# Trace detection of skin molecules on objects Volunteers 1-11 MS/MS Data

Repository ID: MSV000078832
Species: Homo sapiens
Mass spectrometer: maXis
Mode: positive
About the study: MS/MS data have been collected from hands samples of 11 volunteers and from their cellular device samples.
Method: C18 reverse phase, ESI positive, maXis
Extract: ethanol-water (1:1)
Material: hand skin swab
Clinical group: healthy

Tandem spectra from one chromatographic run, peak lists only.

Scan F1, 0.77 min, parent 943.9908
Ion m/z|Height
943.993|100.0
565.269|15.8
597.696|15.8
792.703|15.8
926.509|10.3
545.987|6.4
613.386|3.0
809.076|3.0

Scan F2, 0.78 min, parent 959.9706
Ion m/z|Height
959.965|100.0
761.165|13.0
731.188|11.3
816.195|11.3
812.183|10.1
894.289|9.8
944.983|9.3
725.343|9.1
260.981|8.8
251.160|7.6
647.666|7.6
947.186|6.9
779.491|6.4
701.703|6.1
529.238|5.4
945.638|5.4
644.456|4.9
946.910|4.9
630.841|3.7
297.013|1.5
337.056|1.5
732.915|1.5

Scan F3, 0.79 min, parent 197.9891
Ion m/z|Height
174.974|100.0
158.002|59.3
175.968|47.6
94.912|39.3
192.979|39.3
176.975|35.2
156.958|33.1
180.941|31.7
173.997|28.3
197.992|24.8
158.966|22.8
152.945|22.1
188.018|12.4
90.120|4.1

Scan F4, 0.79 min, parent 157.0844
Ion m/z|Height
157.084|100.0
115.981|31.1
133.980|29.6
124.976|26.5
142.989|25.0
152.066|23.5
113.961|21.9
106.993|18.4
89.939|17.9
110.074|15.3
146.962|11.7

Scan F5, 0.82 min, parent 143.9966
Ion m/z|Height
133.978|100.0
84.960|50.4
132.036|33.6
123.005|29.8
127.074|29.8
116.964|28.2
101.966|22.1
122.021|22.1
103.886|12.2

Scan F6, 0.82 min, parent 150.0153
Ion m/z|Height
132.004|100.0
150.016|71.2
127.009|44.9
112.955|43.2
128.016|42.4
135.008|34.7
105.961|28.8
134.943|28.8
124.013|17.8

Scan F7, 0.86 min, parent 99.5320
Ion m/z|Height
97.030|100.0
96.006|40.0

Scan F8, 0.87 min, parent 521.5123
Ion m/z|Height
498.501|100.0
464.124|45.5
500.493|41.0
507.995|39.6
364.951|32.8
359.252|31.3
370.876|31.3
257.066|27.6
199.964|26.9
223.055|26.9
454.966|26.9
405.924|26.1
366.945|22.4
437.948|22.4
365.126|19.4
474.803|14.9
473.941|13.4
479.216|10.4
473.382|6.7
505.722|6.7
377.072|5.2
468.191|4.5

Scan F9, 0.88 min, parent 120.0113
Ion m/z|Height
120.011|100.0
102.974|47.5
117.035|35.6
78.982|33.9

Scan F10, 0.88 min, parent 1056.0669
Ion m/z|Height
943.982|100.0
135.061|31.0
107.966|30.3
920.349|29.0
980.348|27.6
742.813|22.8
1005.945|22.8
944.300|20.7
944.992|20.7
963.613|20.0
389.112|19.3
754.715|19.3
945.058|19.3
933.142|18.6
905.434|17.9
421.221|10.3

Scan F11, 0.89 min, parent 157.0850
Ion m/z|Height
157.085|100.0
133.979|37.1
142.989|34.0
130.122|31.4
114.015|28.3
126.949|27.1
116.972|24.5
123.991|24.5
99.043|23.9
97.994|15.7
88.948|13.8

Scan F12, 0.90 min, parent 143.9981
Ion m/z|Height
84.961|100.0
125.985|51.0
127.088|46.1
122.016|39.9
133.989|39.9
116.000|36.4

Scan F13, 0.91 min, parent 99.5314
Ion m/z|Height
97.033|100.0
87.014|52.7
88.024|50.9

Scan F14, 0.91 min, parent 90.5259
Ion m/z|Height
88.021|100.0
88.521|26.8
79.018|24.4
86.380|7.7

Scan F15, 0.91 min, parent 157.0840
Ion m/z|Height
157.083|100.0
115.972|41.4
145.989|41.4
123.040|34.6
133.981|30.2
142.987|30.2
128.956|29.6
115.998|28.4
106.991|25.3
134.978|23.5
135.054|19.1

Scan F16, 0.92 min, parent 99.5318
Ion m/z|Height
97.027|100.0
82.015|46.8
88.028|36.5

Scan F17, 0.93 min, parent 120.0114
Ion m/z|Height
120.013|100.0
88.024|40.7
96.995|38.9
118.046|36.1

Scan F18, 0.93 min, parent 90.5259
Ion m/z|Height
88.025|100.0
79.014|41.0
90.525|33.3
85.517|16.0

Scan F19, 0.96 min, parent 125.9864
Ion m/z|Height
103.017|100.0
115.038|100.0
125.983|100.0
124.037|86.2
116.028|82.8
110.975|81.1
117.039|81.1
106.020|68.9
118.003|53.5
84.963|36.2
97.991|27.6

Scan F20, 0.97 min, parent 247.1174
Ion m/z|Height
135.053|100.0
216.138|38.4
147.988|31.6
136.052|30.8
180.960|30.1
192.046|30.1
136.073|27.1
212.925|25.6
204.925|24.8
163.926|24.1
245.098|24.1
222.809|19.5
202.994|18.8
135.973|11.3
172.035|4.5

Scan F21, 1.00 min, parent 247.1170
Ion m/z|Height
135.053|100.0
216.106|28.8
135.008|27.9
221.031|27.0
219.190|24.2
225.142|22.8
239.002|22.3
226.143|21.9
144.993|19.1
153.066|18.6
183.114|15.8
232.850|12.1
183.090|2.8

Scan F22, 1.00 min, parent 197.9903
Ion m/z|Height
174.971|100.0
158.963|57.3
197.990|44.4
139.035|34.3
188.048|29.8
156.961|27.5
128.953|27.0
188.026|25.9
122.062|25.3
175.973|24.7
163.069|21.9
192.987|20.2
97.998|18.5
177.989|17.4

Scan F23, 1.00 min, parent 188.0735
Ion m/z|Height
151.055|100.0
159.975|100.0
163.962|93.7
176.049|87.3
100.988|77.8
129.053|77.8
175.114|73.1
85.095|71.4
125.985|68.3
125.104|65.1
118.063|63.5
88.950|57.2
146.058|57.2
174.013|49.2
128.953|47.6
92.056|44.5
144.979|41.3
152.952|39.7
176.797|28.6
176.850|28.6
177.035|27.0
176.982|23.8

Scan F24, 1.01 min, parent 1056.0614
Ion m/z|Height
943.995|100.0
859.197|33.1
945.005|31.2
806.784|30.5
942.911|28.6
893.419|27.9
908.403|27.9
181.096|27.3
135.049|26.6
933.013|26.6
483.334|25.3
700.906|25.3
929.753|23.4
879.987|22.7
838.827|22.1
132.112|20.1
305.244|19.5
932.417|19.5
250.064|18.8
902.795|18.2
928.631|18.2
135.070|16.9

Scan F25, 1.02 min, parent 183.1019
Ion m/z|Height
141.961|100.0
159.970|85.4
84.963|53.6
97.969|52.7
139.077|52.7
125.988|46.4
133.974|46.4
160.985|44.6
138.965|43.6
115.966|39.1
113.961|38.2
183.104|37.3
143.120|34.5
97.990|33.6
143.989|33.6
163.939|29.1
137.112|5.5

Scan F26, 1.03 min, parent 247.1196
Ion m/z|Height
135.054|100.0
205.971|37.3
220.077|31.7

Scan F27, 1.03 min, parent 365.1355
Ion m/z|Height
365.139|100.0
276.892|43.2
342.164|33.9
339.217|33.1
363.444|33.1
305.174|32.2
263.115|31.3
280.971|31.3
301.161|31.3
323.888|31.3
177.104|25.4
234.927|21.2
223.100|20.3
282.146|16.9
145.943|5.1

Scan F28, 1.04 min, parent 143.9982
Ion m/z|Height
84.959|100.0
143.998|54.4
133.983|44.9
125.038|38.1
131.961|33.3
125.089|32.0
122.067|28.6
112.991|27.9
126.012|26.5
125.987|25.9
104.008|21.1
119.123|19.0

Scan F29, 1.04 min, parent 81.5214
Ion m/z|Height
79.021|100.0

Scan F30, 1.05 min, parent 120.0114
Ion m/z|Height
120.011|100.0
79.985|47.0
97.001|39.4
107.017|28.0
83.928|22.0
116.908|14.4

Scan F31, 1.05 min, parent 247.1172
Ion m/z|Height
135.056|100.0
133.099|45.1
138.036|43.6
209.077|38.4
231.174|38.4
82.028|36.1
97.994|35.3
136.059|30.8
176.002|24.1
187.068|22.6

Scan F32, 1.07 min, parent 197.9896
Ion m/z|Height
174.976|100.0
176.970|64.0
156.953|41.6
126.989|40.0
170.970|40.0
195.003|37.6
146.971|36.0
133.101|31.2
158.960|29.6

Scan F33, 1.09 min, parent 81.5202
Ion m/z|Height
79.018|100.0
81.519|49.3
78.929|26.8

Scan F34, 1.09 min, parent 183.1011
Ion m/z|Height
183.098|100.0
159.969|66.7
141.961|57.8
123.959|51.1
126.097|43.7
166.963|40.7
177.978|39.3
84.961|34.8
113.966|32.6
117.979|28.1
140.946|25.9
163.962|24.4
162.012|11.9
142.986|11.1
93.025|4.4

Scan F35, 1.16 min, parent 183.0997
Ion m/z|Height
183.100|100.0
141.960|82.3
165.092|49.2
159.964|48.5
106.958|45.4
143.999|44.6
133.981|42.3
173.072|40.0
97.970|38.5
152.068|36.9
180.014|33.1
109.105|32.3
131.972|32.3
133.949|30.8
172.970|30.8
96.995|25.4
160.968|24.6
142.960|23.8
165.061|22.3

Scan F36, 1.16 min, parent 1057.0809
Ion m/z|Height
943.989|100.0
944.987|27.9
136.071|27.5
758.751|16.4
295.124|15.7
945.068|15.7
475.908|13.2
854.330|13.2
828.588|11.8
895.882|11.8
1040.044|11.8
603.665|11.4
609.828|11.1
846.107|11.1
812.244|10.7
949.481|10.7
135.054|9.6
1055.075|9.6
932.952|8.2
877.240|7.5
943.418|7.5
686.689|7.1

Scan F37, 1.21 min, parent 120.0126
Ion m/z|Height
120.011|100.0
109.020|26.9
96.995|20.5
78.983|19.3

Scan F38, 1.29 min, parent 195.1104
Ion m/z|Height
136.073|100.0
135.053|64.3
137.079|58.2
82.026|35.2
153.950|32.1
138.064|26.0
109.101|24.9
109.961|23.6
188.016|23.0
153.057|18.8

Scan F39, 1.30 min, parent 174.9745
Ion m/z|Height
174.972|100.0
151.077|27.4
151.050|24.0
160.993|22.6
116.975|21.2
135.054|21.2
115.094|19.7
134.950|18.3
147.002|18.3
156.969|18.3
101.062|17.8
141.088|17.8
158.001|17.8
115.077|17.3
124.998|17.3
136.075|16.3
138.934|15.4
157.966|13.0
168.142|12.0
144.073|11.1
155.844|9.1
155.941|6.2

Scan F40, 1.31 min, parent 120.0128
Ion m/z|Height
120.014|100.0
96.993|50.0
108.038|41.4
78.983|39.6

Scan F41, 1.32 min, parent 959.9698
Ion m/z|Height
959.962|100.0
921.997|19.5
912.454|19.1
429.939|18.8
940.970|18.4
629.193|18.0
837.100|18.0
903.901|17.2
740.136|15.2
652.834|14.8
372.402|13.3
344.922|12.9
606.811|10.5
705.437|10.5
705.807|10.5
760.155|9.0
958.013|8.2
947.833|7.8
235.846|7.4
577.012|7.0
266.907|2.3

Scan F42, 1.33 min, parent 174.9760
Ion m/z|Height
174.972|100.0
106.990|68.7
136.077|34.7
157.939|31.3
156.960|28.6
141.090|22.4
158.006|14.3

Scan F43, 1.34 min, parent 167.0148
Ion m/z|Height
143.998|100.0
162.004|25.9
84.965|24.7
125.984|21.9

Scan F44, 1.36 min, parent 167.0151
Ion m/z|Height
125.986|100.0
162.006|44.9
152.034|32.9
143.993|25.6
143.051|23.2
84.954|22.7
92.979|22.2
76.085|18.4

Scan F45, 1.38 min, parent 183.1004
Ion m/z|Height
183.099|100.0
159.969|39.7
141.960|27.5
133.977|21.4
142.958|20.3
97.973|17.6
113.970|17.3
140.001|15.3
142.982|14.6
143.992|13.6
125.985|13.2
162.004|13.2
165.128|13.2
137.093|12.9
179.158|12.2
158.968|10.8
177.982|10.2
172.965|5.1
161.964|4.1

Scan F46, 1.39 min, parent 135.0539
Ion m/z|Height
135.053|100.0
77.988|11.1
80.933|11.1
131.001|11.1
105.889|9.3
117.020|5.5
131.156|3.8

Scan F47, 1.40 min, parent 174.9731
Ion m/z|Height
174.971|100.0
156.972|41.7
86.956|39.8
156.957|39.8
104.008|36.1
106.991|35.2
154.084|34.3
110.007|32.4
158.007|28.7
158.963|27.8
156.966|25.0

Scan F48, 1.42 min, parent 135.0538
Ion m/z|Height
135.053|100.0
111.023|11.5
116.949|10.3
106.962|9.8
124.134|9.3
97.992|8.6
107.081|8.1
119.040|2.5

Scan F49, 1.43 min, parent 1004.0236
Ion m/z|Height
943.990|100.0
339.151|22.6
1002.005|20.2
870.938|17.3
187.032|16.5
944.967|15.6
804.746|14.8
853.714|14.4
611.706|14.0
899.041|14.0
797.456|12.8
945.026|11.5
84.919|11.1
545.331|10.7
414.864|9.1
911.968|5.8
945.986|5.8
878.691|4.9
154.939|2.5

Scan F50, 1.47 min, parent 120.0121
Ion m/z|Height
120.011|100.0
84.963|29.3
97.036|29.3
118.031|25.5
78.982|20.7
85.023|9.1

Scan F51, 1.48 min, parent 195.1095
Ion m/z|Height
136.074|100.0
135.053|84.7
83.928|37.6
139.049|31.8
176.979|25.5
190.143|22.9
121.030|21.7
154.089|21.0
152.014|19.8
147.928|14.0

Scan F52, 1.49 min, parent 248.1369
Ion m/z|Height
135.055|100.0
136.073|69.7
241.017|39.5
215.142|38.8
204.089|34.2
198.146|33.5
231.108|30.3
194.909|27.0
203.067|27.0
203.118|27.0
143.008|24.3
233.834|20.4
226.275|16.4
231.032|15.1
192.821|11.8
195.237|11.8
227.140|10.5
195.896|9.2
231.946|7.9

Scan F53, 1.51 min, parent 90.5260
Ion m/z|Height
88.021|100.0
79.017|68.0
82.116|3.9

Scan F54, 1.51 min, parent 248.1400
Ion m/z|Height
136.072|100.0
135.051|81.8
195.034|41.3
235.031|32.9
196.230|30.1
154.086|25.2
137.077|23.8
176.979|23.8
155.909|23.1
182.980|22.4
202.026|22.4
160.980|18.2
225.017|17.5
230.009|11.2
225.808|9.1
215.986|4.2

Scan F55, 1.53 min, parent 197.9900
Ion m/z|Height
174.973|100.0
156.981|51.7
157.959|50.0
128.947|42.2
158.960|39.6
114.972|37.9
176.977|37.9
182.101|37.1
152.950|35.4
160.975|35.4
197.987|34.5
111.084|33.6
156.963|32.8
178.996|31.9
186.111|31.9
177.843|31.0
178.021|29.3
192.979|25.9
141.992|24.1
179.987|22.4
100.992|19.0
157.999|17.2

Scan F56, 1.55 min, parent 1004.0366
Ion m/z|Height
943.983|100.0
945.023|55.8
747.705|35.5
829.832|31.2
944.073|30.4
842.553|29.7
922.001|28.3
543.684|26.8
812.557|26.8
729.849|24.6
944.978|24.6
302.817|23.2
639.955|23.2
828.022|23.2
902.671|23.2
942.283|21.7
379.862|21.0
668.472|18.8
959.578|18.8
882.699|16.7
944.280|15.9
818.430|14.5

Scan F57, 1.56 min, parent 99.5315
Ion m/z|Height
88.021|100.0
97.028|69.4
79.017|65.9

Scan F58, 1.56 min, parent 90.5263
Ion m/z|Height
88.023|100.0
79.017|95.8
84.507|49.2
81.521|47.5
88.525|45.8
90.524|35.0
79.316|14.2
79.150|12.5

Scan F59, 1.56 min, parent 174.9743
Ion m/z|Height
174.972|100.0
128.949|50.0
141.090|44.8
158.102|37.9
158.988|32.8
152.999|31.9
124.996|31.0
106.993|30.2
158.009|30.2
156.963|29.3
97.010|25.9

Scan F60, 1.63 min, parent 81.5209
Ion m/z|Height
79.018|100.0
